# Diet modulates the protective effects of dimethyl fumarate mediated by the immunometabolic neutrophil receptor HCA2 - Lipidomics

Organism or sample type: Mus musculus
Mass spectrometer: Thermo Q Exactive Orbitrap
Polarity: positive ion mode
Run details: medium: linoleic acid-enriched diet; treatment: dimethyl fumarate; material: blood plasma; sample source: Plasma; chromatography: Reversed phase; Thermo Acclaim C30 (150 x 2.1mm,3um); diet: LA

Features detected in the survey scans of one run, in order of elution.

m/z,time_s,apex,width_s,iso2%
762.826,202,3.5e6,15,-
636.418,202,2.8e6,18,-
923.596,202,2.6e6,24,-
946.112,202,2.1e6,8,-
651.427,202,1.8e6,11,-
980.630,204,1.1e7,17,-
1002.643,204,1.1e7,14,-
485.260,204,1.1e7,21,-
718.465,204,9.5e6,17,-
540.362,204,8.9e6,11,-
733.141,204,8.2e6,15,-
1069.709,204,7.4e6,27,-
560.307,204,5.2e6,17,-
848.509,204,4.4e6,17,-
1046.662,204,4.4e6,11,-
892.536,204,3.9e6,14,-
777.168,204,3.5e6,20,-
879.570,204,3.2e6,17,-
901.579,204,3.2e6,39,-
1031.696,204,3.2e6,11,-
862.008,204,2.7e6,14,-
1091.197,204,1.9e6,15,-
972.117,204,1.3e6,14,-
936.565,204,9.2e5,14,-
654.757,204,8.1e5,14,-
1091.695,207,8.5e6,14,-
804.483,207,5.3e6,16,-
826.495,207,4.8e6,14,-
857.557,207,4.7e6,17,-
817.982,207,4.2e6,14,-
870.522,207,3.6e6,14,-
551.377,207,3.1e6,24,-
839.995,207,2.6e6,17,-
607.066,207,1.7e6,11,-
592.725,207,1.1e6,14,-
570.349,210,1.2e7,14,-
795.969,210,4.5e6,14,-
480.342,210,4.4e6,14,-
835.544,210,4.1e6,16,-
884.064,210,3.9e6,19,-
